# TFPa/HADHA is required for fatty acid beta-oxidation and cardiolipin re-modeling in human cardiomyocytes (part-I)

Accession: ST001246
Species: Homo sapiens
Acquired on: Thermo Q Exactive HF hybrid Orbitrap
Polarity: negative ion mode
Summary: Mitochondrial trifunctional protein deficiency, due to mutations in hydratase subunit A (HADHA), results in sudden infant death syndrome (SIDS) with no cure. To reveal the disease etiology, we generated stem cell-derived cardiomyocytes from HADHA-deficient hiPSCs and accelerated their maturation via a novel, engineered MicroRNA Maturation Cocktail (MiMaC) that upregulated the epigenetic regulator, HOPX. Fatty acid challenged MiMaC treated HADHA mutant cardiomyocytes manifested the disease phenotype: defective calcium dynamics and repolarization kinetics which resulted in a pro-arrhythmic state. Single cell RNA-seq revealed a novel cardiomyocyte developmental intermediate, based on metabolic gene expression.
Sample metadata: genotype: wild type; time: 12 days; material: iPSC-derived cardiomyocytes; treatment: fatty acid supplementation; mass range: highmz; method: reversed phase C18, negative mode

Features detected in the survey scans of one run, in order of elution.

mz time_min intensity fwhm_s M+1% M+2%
1576.1269 5.68 1.0e5 4 - -
1502.0960 5.68 5.8e6 3 96 48
1520.1004 5.68 3.3e5 6 66 -
1476.0805 5.69 5.8e5 3 95 44
1397.0827 5.69 9.9e4 4 - -
1470.1289 5.69 5.4e5 4 93 47
1528.1096 5.71 5.7e5 3 97 47
1562.1540 5.71 5.6e5 3 103 54
1544.1432 5.71 2.3e5 3 96 61
1552.1097 5.71 1.1e5 4 73 -
1496.1430 5.73 4.5e5 3 88 -
1550.0909 5.73 1.5e5 2 96 -
1590.1833 5.73 1.1e5 4 49 -
1589.1749 5.74 1.9e5 3 - -
1554.1261 5.75 2.0e5 4 94 61
1588.1719 5.75 1.9e5 3 - -
1522.1599 5.75 4.1e5 3 95 50
1420.1132 5.77 2.3e5 3 93 43
1498.1541 5.77 2.2e5 5 69 34
1550.2068 5.77 1.1e5 3 94 47
1289.8470 5.79 2.3e5 4 77 32
1345.8344 5.79 2.3e5 3 76 32
1226.0417 5.79 1.6e5 2 83 35
1398.0291 5.79 9.2e4 2 92 43
1446.1292 5.79 3.1e5 2 - -
1448.1344 5.79 1.3e5 2 38 -
1447.1315 5.80 2.8e5 2 - -
1376.0487 5.80 1.9e5 2 88 -
1263.8314 5.81 3.1e6 3 74 31
1538.1525 5.81 9.6e4 3 97 -
1402.0642 5.81 2.1e6 3 91 41
1252.0567 5.81 1.9e6 3 81 34
1424.0467 5.81 6.6e5 2 92 48
1494.0884 5.81 3.5e5 2 83 -
1496.1275 5.81 1.9e5 2 - -
1492.0736 5.81 1.8e5 2 94 -
1965.3645 5.81 1.1e5 2 120 79
1470.0898 5.82 6.1e5 3 86 43
1476.0696 5.82 3.3e5 4 45 -
1474.0610 5.84 6.7e5 4 95 -
1544.1030 5.84 2.8e5 3 79 -
1320.0823 5.84 1.8e5 3 89 -
1542.0863 5.84 1.3e5 5 102 -
1452.0808 5.84 5.7e6 3 89 43
1302.0718 5.84 3.5e6 2 84 41
1523.1110 5.84 1.7e5 3 - -
1290.0712 5.84 1.2e5 2 77 31
1520.1045 5.86 1.0e6 3 93 46
1546.1179 5.86 1.8e5 7 76 -
1502.0954 5.86 1.1e7 3 96 48
1428.0791 5.86 2.3e5 4 86 47
1397.0827 5.86 1.5e5 3 95 57
1526.0830 5.87 5.2e5 4 - -
1507.1128 5.87 1.2e5 4 - -
1478.0959 5.88 1.7e6 3 93 47
1528.1088 5.88 1.1e6 3 96 53
1524.0754 5.88 1.0e6 4 96 -
1527.0875 5.88 1.8e5 5 - -
1588.1687 5.89 2.9e5 3 107 58
1550.0930 5.89 1.7e5 3 101 54
1509.1748 5.91 9.0e5 3 93 53
1535.1902 5.91 2.9e5 3 90 51
1500.0772 5.91 2.8e5 3 91 -
1591.1798 5.91 1.6e5 3 80 -
1485.1756 5.92 3.9e5 2 95 50
1353.8625 5.92 2.7e5 4 74 36
1413.8848 5.92 1.5e5 4 81 39
1512.1364 5.94 1.5e5 3 99 -
1579.2417 5.94 1.4e5 3 99 51
1568.1885 5.96 1.4e5 3 87 -
1488.1377 5.97 4.3e5 3 92 49
1594.2063 5.99 1.1e5 4 94 -
1514.1527 5.99 3.5e5 4 88 45
1608.2204 5.99 2.1e5 4 89 -
1537.2072 5.99 1.5e5 2 75 34
1631.2730 5.99 1.0e5 3 94 66
1522.1218 6.00 1.4e5 3 98 51
1605.2347 6.01 2.0e5 3 102 58
1657.2870 6.01 1.8e5 4 106 55
1579.2182 6.01 1.3e5 3 107 54
1643.2669 6.01 1.0e5 4 105 52
1590.1480 6.03 2.0e5 5 100 55
1582.1797 6.04 1.1e6 4 102 54
1556.1641 6.04 8.1e5 4 95 50
1634.2319 6.04 7.9e5 4 102 58
1620.2168 6.04 4.7e5 4 96 51
1564.1311 6.04 2.7e5 3 90 49
1664.1820 6.04 1.7e5 4 103 63
1702.2203 6.04 1.5e5 4 104 61
1639.1649 6.04 1.2e5 4 74 58
1538.1182 6.04 1.0e5 4 105 -
1716.2392 6.04 1.0e5 4 96 -
1610.1942 6.05 1.6e5 4 80 -
1541.1731 6.05 1.3e5 5 53 -
1638.1789 6.05 1.1e5 4 - -
1540.1670 6.06 1.5e5 7 - -
1351.8468 6.06 1.3e5 4 77 37
1660.2507 6.06 1.1e5 3 104 -
1514.1173 6.07 1.4e5 2 - -
1506.1490 6.07 7.6e5 3 96 47
1488.1011 6.07 1.7e5 3 93 47
1588.1507 6.07 1.7e5 3 92 -
1438.0870 6.10 6.3e5 3 86 41
1460.0683 6.10 3.9e5 3 88 -
1532.1636 6.10 2.0e5 4 100 49
1462.0748 6.11 1.6e5 3 - -
1497.1078 6.11 1.2e5 3 - -
1472.1071 6.12 3.7e5 3 - -
1494.0883 6.12 2.3e5 2 91 84
1473.1105 6.13 3.4e5 3 47 -
1486.0835 6.13 2.3e5 3 90 -
1464.1021 6.13 4.1e5 3 88 42
1498.1220 6.15 1.6e6 3 92 45
1520.1029 6.15 7.1e5 3 93 52
1506.1251 6.15 4.4e5 3 95 45
1318.1030 6.15 3.0e5 3 92 -
1528.1082 6.15 1.9e5 3 97 60
1512.0981 6.16 6.9e5 4 92 47
1490.1172 6.17 1.7e6 4 93 45
1310.0979 6.17 5.2e5 3 86 37
1320.1097 6.17 1.2e5 3 32 -
1517.1341 6.18 2.3e5 4 50 -
1381.8570 6.20 7.6e5 4 81 34
1516.1300 6.20 2.7e5 4 - -
1335.8520 6.20 4.1e6 4 77 35
1309.8369 6.20 2.5e6 4 73 33
1371.8270 6.20 2.1e6 4 98 79
1395.8733 6.20 2.0e6 4 77 36
1369.8583 6.20 1.1e6 4 79 -
1398.8462 6.20 7.4e5 3 77 33
1355.8420 6.20 4.5e5 4 80 49
1524.1351 6.20 3.1e5 4 90 43
1463.8617 6.20 3.0e5 4 73 42
1403.8405 6.20 1.8e5 4 70 33
1477.8786 6.20 1.8e5 4 87 37
1538.1132 6.20 1.6e5 4 86 73
1546.1194 6.20 1.5e5 4 102 59
1451.8614 6.20 1.3e5 4 - -
1449.8473 6.20 1.1e5 4 70 -
1567.1527 6.20 1.0e5 2 49 -
1345.8132 6.21 1.3e6 3 75 63
1417.8561 6.21 2.7e5 4 81 35
1437.8468 6.21 1.8e5 3 81 45
1391.8403 6.21 1.9e5 3 75 38
1453.8360 6.21 1.0e5 3 99 73
1452.8660 6.22 9.2e4 4 - -
1558.1594 6.32 1.2e6 3 99 53
1580.1406 6.32 7.8e5 3 101 55
1550.1751 6.32 1.1e5 3 100 49
1638.0981 6.32 1.0e5 4 - -
1640.1041 6.32 1.0e5 4 64 42
1532.1435 6.33 2.3e5 3 96 57
1554.1234 6.33 1.5e5 3 93 56
1639.1031 6.33 1.2e5 4 - -
1432.1135 6.45 1.1e5 3 90 44
1454.0950 6.45 9.7e4 3 87 44
1458.1288 6.47 4.2e5 3 92 44
1480.1103 6.47 3.5e5 3 92 47
1526.1543 6.49 2.1e5 3 94 48
1548.1363 6.49 1.7e5 3 100 50
1623.2417 6.51 1.0e5 2 96 57
1541.2381 6.52 4.6e5 3 95 51
1323.8522 6.52 1.0e5 4 78 32
1609.2640 6.52 3.2e5 3 102 57
1684.3691 6.54 1.0e6 4 - -
1687.3664 6.54 3.3e5 4 51 25
1752.3558 6.54 2.4e5 4 115 65
1766.3726 6.54 1.6e5 4 116 82
1567.2527 6.54 1.5e5 5 95 -
1685.3723 6.55 1.1e6 4 60 -
1670.3531 6.55 6.3e5 4 104 63
1658.3544 6.57 6.4e5 4 108 74
1726.3416 6.57 1.6e5 4 109 -
1740.3550 6.57 1.4e5 4 - -
1743.3357 6.57 9.5e4 4 - -
1644.3396 6.57 3.7e5 4 107 60
1741.3607 6.58 1.3e5 4 87 -
1618.3264 6.59 9.6e4 3 103 51
1635.3147 6.60 1.6e5 4 82 -
1632.3392 6.60 1.5e5 3 103 106
1376.8497 6.83 1.3e5 4 42 13
1337.8702 6.84 1.3e6 4 - -
1397.8931 6.84 6.3e5 4 - -
1384.8790 6.84 2.1e5 4 - -
1465.8809 6.84 1.4e5 4 - -
1400.8693 6.84 1.3e5 4 70 -
1338.8734 6.84 1.0e6 4 44 15
1398.8959 6.84 5.0e5 3 45 -
1373.8469 6.84 3.8e5 4 78 63
1383.8757 6.84 2.8e5 4 - -
1385.8820 6.84 9.8e4 4 - -
1419.8747 6.84 1.8e5 3 76 -
1466.8843 6.84 1.1e5 4 51 17
1405.8583 6.84 1.0e5 4 - -
1689.4068 7.23 9.7e4 3 59 -
1445.9531 7.84 2.8e5 5 90 43
1467.9344 7.84 1.1e5 5 91 51
1248.1332 7.99 2.1e5 3 88 38
1417.9171 8.04 2.0e5 5 85 47
1395.9340 8.06 5.7e5 5 80 39
1519.9660 8.06 2.8e5 5 92 50
1578.9285 8.06 1.7e5 4 - -
1551.9044 8.06 1.6e5 3 90 74
1500.9917 8.06 1.5e5 5 - -
1577.9466 8.06 1.5e5 4 - -
1472.9665 8.07 5.4e6 6 49 17
1443.9314 8.07 2.1e6 4 88 45
1493.9460 8.07 1.8e6 4 93 47
1497.9785 8.07 1.0e6 5 86 44
1575.9515 8.07 2.0e5 4 90 -
1501.8896 8.07 1.8e5 3 88 74
1579.9270 8.07 1.2e5 4 53 -
1525.9355 8.09 2.4e5 4 92 -
1465.9129 8.09 1.1e5 3 - -
1511.9190 8.09 9.9e4 4 - -
1421.9500 8.11 6.8e6 5 86 41
1527.9095 8.11 3.3e5 2 105 76
1556.9335 8.11 1.2e5 2 - -
1491.9303 8.11 2.1e5 2 - -
1471.9572 8.12 8.1e6 10 - -
1634.9570 8.12 1.5e5 2 55 -
1533.9436 8.12 1.5e5 3 - -
1447.6306 8.13 1.1e5 1 - -
1547.8963 8.15 5.1e5 5 - -
1463.2321 8.15 1.8e5 2 - -
1464.2538 8.15 1.6e5 4 49 -
1476.4211 8.15 1.6e5 2 - -
1450.7595 8.15 1.5e5 2 - -
1530.9490 8.15 1.2e5 3 - -
1564.8982 8.15 1.0e5 3 78 -
1432.9342 8.15 2.9e5 3 86 34
1486.9215 8.15 2.7e5 7 - -
1459.9441 8.15 1.2e5 2 - -
1447.9645 8.16 1.4e8 5 90 43
1448.1785 8.16 9.9e5 5 82 34
1548.8908 8.16 5.8e5 4 - -
1447.6886 8.16 3.2e5 5 - -
1466.9428 8.16 2.7e5 5 211 -
1550.8912 8.16 1.6e5 6 - -
1383.8811 8.16 1.4e5 2 - -
1517.6572 8.16 1.3e5 2 - -
1518.7384 8.16 1.3e5 1 - -
1478.4287 8.16 1.2e5 2 - -
1419.9221 8.16 1.0e5 2 - -
1390.8945 8.16 1.0e5 3 - -
1476.9182 8.16 1.0e5 2 124 -
1447.7514 8.16 9.3e5 5 78 -
1448.2396 8.16 3.2e5 5 228 -
1448.3004 8.16 1.6e5 5 - -
1563.8953 8.16 1.0e5 5 - -
1468.4431 8.17 3.5e5 5 33 33
1485.9129 8.17 3.3e5 7 - -
1459.4491 8.17 1.1e5 4 - -
1391.8967 8.17 9.3e4 1 - -
1549.8965 8.19 3.3e5 5 - -
1468.9474 8.19 2.2e5 5 - -
1469.9451 8.19 1.5e7 7 90 -
1551.9482 8.19 1.1e6 4 - -
1545.9293 8.19 7.7e5 5 98 28
1537.9289 8.19 4.2e5 4 - -
1627.9416 8.19 2.1e5 4 - -
1539.9346 8.19 2.1e5 7 - -
1487.9306 8.19 1.7e5 7 - -
1568.9278 8.19 1.1e5 1 - -
1449.3045 8.19 1.0e5 1 - -
1629.9347 8.19 9.3e4 4 - -
1552.9520 8.21 9.9e5 3 52 -
1527.9068 8.21 4.8e5 4 80 77
1538.9414 8.21 3.5e5 8 - -
1491.9301 8.21 3.2e5 4 81 -
1532.9398 8.21 3.0e5 8 76 40
1633.9576 8.21 2.6e5 2 83 -
1547.9442 8.21 2.4e5 2 - -
1628.9393 8.21 1.8e5 4 - -
1619.9380 8.21 1.7e5 4 101 49
1595.9781 8.21 1.0e5 2 - -
1610.9080 8.22 9.7e4 3 - -
1567.9234 8.22 9.2e4 4 - -
1609.9052 8.23 1.0e5 3 - -
1554.9257 8.23 5.2e5 6 73 39
1635.9409 8.24 1.2e5 6 112 86
1474.9837 8.24 1.3e7 5 49 17
1498.9723 8.24 7.4e5 5 - -
1573.9486 8.24 1.5e5 4 73 -
1519.9512 8.24 1.3e5 6 - -
1473.9803 8.25 1.5e7 5 - -
1495.9615 8.25 4.3e6 5 90 48
1577.9673 8.25 4.9e5 5 93 -
1659.9729 8.25 1.5e5 5 - -
1478.9941 8.25 1.5e5 4 - -
1511.9364 8.25 9.7e4 5 - -
1559.9611 8.25 1.3e5 5 46 23
1579.9654 8.26 3.3e5 5 - -
1571.9524 8.26 2.0e5 4 89 -
1517.9439 8.26 1.9e5 6 - -
1558.9542 8.26 1.5e5 5 - -
1654.9574 8.26 1.1e5 5 61 -
1474.2020 8.26 9.2e4 3 - -
1646.9555 8.26 9.2e4 5 - -
1580.9439 8.28 3.2e5 5 75 39
1518.9458 8.28 1.7e5 5 - -
1563.9494 8.28 1.6e5 5 94 -
1660.9769 8.28 1.4e5 5 - -
1653.9521 8.28 1.0e5 6 - -
1435.9657 8.29 1.3e5 5 92 43
1488.3558 8.30 9.3e4 3 - -
1603.9868 8.36 9.8e4 6 - -
1504.0103 8.36 9.8e4 8 - -
1521.9788 8.37 7.0e5 7 94 52
1501.0002 8.40 1.9e6 8 50 17
1397.9497 8.40 3.3e5 6 90 41
1419.9329 8.40 1.2e5 6 90 -
1423.9658 8.42 1.8e6 5 88 42
1445.9473 8.42 5.8e5 4 90 -
1578.9713 8.42 1.1e5 4 - -
1527.0148 8.46 2.5e5 6 - -
1526.0080 8.48 2.4e5 6 - -
1530.9243 8.48 4.2e5 5 - -
1493.9420 8.48 2.7e5 5 94 -
1636.9705 8.48 1.8e5 5 - -
1622.9551 8.48 1.4e5 5 44 -
1612.9238 8.48 1.0e5 4 91 -
1615.9228 8.48 1.0e5 5 - -
1528.0237 8.48 9.8e4 5 29 -
1536.9572 8.48 9.3e4 5 - -
1449.9807 8.50 4.5e7 4 90 43
1471.9615 8.50 8.9e6 4 96 51
1553.9662 8.50 9.0e5 4 95 62
1529.9194 8.50 4.8e5 5 - -
1531.9171 8.50 3.9e5 4 56 32
1539.9462 8.50 3.6e5 4 83 43
1450.1941 8.50 3.3e5 3 88 38
1534.9515 8.50 2.8e5 5 80 -
1635.9676 8.50 2.8e5 2 - -
1449.7665 8.50 2.7e5 4 80 -
1629.9473 8.50 1.9e5 3 71 -
1621.9569 8.50 1.5e5 4 - -
1551.9193 8.50 1.5e5 4 45 -
1637.9704 8.50 1.5e5 3 - -
1611.9219 8.50 1.3e5 4 - -
1450.2566 8.50 9.9e4 4 215 -
1449.7054 8.50 9.2e4 4 - -
1547.9465 8.51 3.8e5 4 94 44
1487.9247 8.51 1.5e5 4 82 46
1575.9617 8.51 1.5e5 8 78 -
1513.9516 8.51 1.1e5 6 - -
1482.4658 8.52 1.0e5 2 100 -
1475.9956 8.53 2.0e7 5 89 45
1476.2153 8.53 1.2e5 5 96 -
1514.9504 8.53 1.0e5 6 - -
1662.9954 8.55 1.2e5 5 - -
1519.9564 8.56 1.8e5 6 92 -
1647.9669 8.56 9.7e4 5 99 59
1565.9623 8.56 1.9e5 6 92 45
1497.9768 8.56 4.7e6 6 92 48
1579.9814 8.56 5.2e5 5 103 59
1582.9594 8.56 3.5e5 5 70 34
1573.9688 8.56 2.2e5 6 90 -
1558.9376 8.56 1.9e5 8 54 -
1661.9890 8.56 1.6e5 3 - -
1560.9698 8.56 1.5e5 6 91 48
1475.7760 8.56 1.3e5 5 - -
1638.9451 8.56 1.2e5 4 65 -
1655.9696 8.56 1.1e5 4 102 48
1641.9337 8.56 9.3e4 4 68 63
1431.9703 8.58 1.4e5 5 92 49
1457.9867 8.63 1.2e5 6 89 -
1526.0027 8.67 2.6e5 9 38 -
1502.0134 8.69 1.5e6 9 - -
1523.9952 8.69 5.4e5 8 - -
1505.0240 8.69 2.5e5 8 29 -
1503.0170 8.69 1.5e6 9 50 -
1524.9986 8.69 5.1e5 8 - -
1399.9660 8.71 2.3e5 8 - -
1448.9676 8.77 3.9e5 7 - -
1528.0280 8.77 3.4e5 5 93 39
1400.9694 8.77 2.0e5 8 - -
1428.9911 8.77 1.4e5 6 28 8
1550.0138 8.77 1.0e5 5 97 48
1425.9819 8.78 1.1e6 6 88 42
1447.9641 8.78 4.3e5 6 - -
1555.9827 8.82 2.6e5 6 - -
1531.9358 8.82 2.0e5 6 - -
1496.9640 8.82 1.0e5 6 - -
1451.9970 8.83 7.9e6 5 90 43
1473.9778 8.83 2.4e6 5 91 -
1556.9862 8.83 2.9e5 5 - -
1532.9393 8.83 2.2e5 6 73 -
1495.9601 8.83 1.1e5 7 - -
1536.9693 8.83 1.0e5 6 90 -
1541.9657 8.83 9.6e4 7 102 48
1550.9672 8.83 9.6e4 4 - -
1557.9586 8.84 3.0e5 6 108 89
1478.0119 8.86 7.7e6 5 93 45
1499.9931 8.86 2.4e6 5 91 52
1567.9822 8.86 1.1e5 5 93 46
1664.0075 8.86 1.0e5 5 84 -
1576.9866 8.86 9.9e4 5 - -
1521.9749 8.86 1.1e5 6 96 -
1581.9985 8.86 3.1e5 5 94 -
